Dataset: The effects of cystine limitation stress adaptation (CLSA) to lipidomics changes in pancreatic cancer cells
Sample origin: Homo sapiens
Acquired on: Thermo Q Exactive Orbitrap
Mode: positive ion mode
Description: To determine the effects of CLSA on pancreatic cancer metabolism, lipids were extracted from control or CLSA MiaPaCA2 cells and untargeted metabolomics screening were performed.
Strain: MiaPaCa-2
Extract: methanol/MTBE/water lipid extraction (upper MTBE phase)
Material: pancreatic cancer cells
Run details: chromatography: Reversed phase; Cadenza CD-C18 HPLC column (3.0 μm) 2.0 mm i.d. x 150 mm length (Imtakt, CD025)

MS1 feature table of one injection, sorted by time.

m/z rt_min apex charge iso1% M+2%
788.5228 16.86 5.5e6 1 56 -
806.5691 16.97 6.9e7 1 53 12
818.5690 16.97 1.1e7 1 58 13
832.5847 17.00 2.6e7 - - -
792.5532 17.00 8.8e6 1 51 -
756.5535 17.04 3.1e8 1 45 12
738.5068 17.10 2.7e7 1 43 11
834.5282 17.10 7.0e6 1 47 15
688.4913 17.15 2.0e7 1 46 9
702.5627 17.15 7.7e6 - - -
882.6005 17.23 6.5e6 1 67 -
780.5535 17.28 1.2e8 1 48 -
832.5850 17.34 3.2e7 1 51 14
144.1747 17.34 7.1e6 - - -
782.5691 17.38 1.3e8 1 49 13
858.6006 17.38 1.1e7 1 57 16
677.5592 17.38 7.4e6 - - -
902.5754 17.48 7.2e7 1 55 16
641.3029 17.48 6.3e7 1 27 -
714.5071 17.48 9.1e6 1 46 14
876.5596 17.53 3.2e7 1 52 13
794.5693 17.53 3.1e7 1 50 14
852.5596 17.53 2.4e7 1 47 15
768.5538 17.53 1.9e7 1 51 15
692.5225 17.57 9.9e7 1 43 11
820.5847 17.57 8.4e6 1 54 -
826.5442 17.57 7.3e6 1 45 -
718.5381 17.61 1.5e8 1 42 11
744.5537 17.61 1.3e8 1 44 12
689.5593 17.61 1.1e8 1 44 9
764.5217 17.61 1.3e7 1 45 16
664.5275 17.69 2.5e7 1 37 9
734.4965 17.69 9.3e6 1 45 -
738.5057 17.69 9.1e6 1 54 -
760.5122 17.69 7.3e6 1 43 -
858.5999 17.74 1.1e7 1 72 -
832.5847 17.79 3.5e8 1 52 15
884.6156 17.79 7.0e6 1 51 -
878.5751 17.83 1.1e7 1 57 16
806.5692 17.88 5.0e8 1 53 -
770.5693 17.92 4.7e7 1 47 15
677.4865 17.92 6.1e6 - - -
740.5222 17.92 6.0e6 1 46 14
752.5226 17.92 6.0e6 1 34 -
730.5381 17.97 3.7e7 1 45 -
764.5581 17.97 7.4e6 1 59 -
716.5586 18.03 6.4e6 1 36 11
702.5069 18.03 6.3e6 - - -
792.5897 18.14 1.8e7 1 58 11
706.5381 18.14 1.3e7 1 44 -
703.5746 18.19 2.5e7 1 49 -
904.5908 18.19 9.0e6 1 58 -
790.5379 18.25 9.1e7 1 47 15
766.5741 18.25 6.7e7 1 49 14
796.5846 18.25 1.1e7 1 54 14
808.5846 18.28 4.3e8 1 51 15
764.5221 18.28 5.2e7 1 47 14
834.6003 18.32 1.2e8 1 54 16
782.5690 18.37 4.2e8 1 49 12
758.5691 18.39 6.3e8 1 47 13
706.5380 18.44 4.6e8 1 45 11
1024.6777 18.44 5.5e6 1 51 -
732.5535 18.49 1.1e9 1 45 11
790.5738 18.56 1.6e7 1 63 -
703.5747 18.58 8.0e8 1 43 11
678.5428 18.58 6.1e6 1 55 -
862.6245 18.65 4.5e7 1 50 17
784.5847 18.68 5.3e8 1 48 14
472.4364 18.68 5.6e6 - - -
818.6053 18.72 3.4e7 1 61 17
729.5905 18.72 2.1e7 1 45 -
724.5277 18.72 1.1e7 1 49 -
766.5378 18.76 7.8e7 1 47 14
758.6410 18.76 6.0e6 - - -
758.5692 18.79 8.0e8 1 46 12
792.5543 18.79 2.2e7 1 48 14
740.5224 18.82 8.7e7 1 47 13
792.5897 18.87 2.8e8 1 52 16
716.5225 18.87 9.4e7 1 43 11
836.5436 18.87 2.9e7 1 47 15
834.6004 18.87 1.6e7 1 62 -
796.5829 18.87 6.9e6 1 50 -
690.5067 18.91 8.3e7 1 37 9
774.5431 18.91 2.6e7 1 40 -
664.4911 18.91 1.9e7 1 40 -
752.5434 18.91 1.5e7 1 41 -
700.5721 18.94 7.0e7 1 48 12
720.5538 18.94 4.0e7 1 47 15
808.5843 18.94 2.2e7 1 53 -
530.4780 18.94 6.8e6 - - -
748.5274 18.99 1.4e8 1 48 12
810.6002 19.05 2.0e8 1 50 14
766.5740 19.09 9.4e7 1 48 -
742.5383 19.09 5.0e7 1 46 9
880.5905 19.09 3.4e7 1 45 14
822.5997 19.09 1.4e7 1 55 17
854.5750 19.14 2.9e7 1 47 15
742.5739 19.14 1.0e7 1 50 -
669.3341 19.18 5.7e7 1 30 -
776.5585 19.18 1.5e7 1 52 10
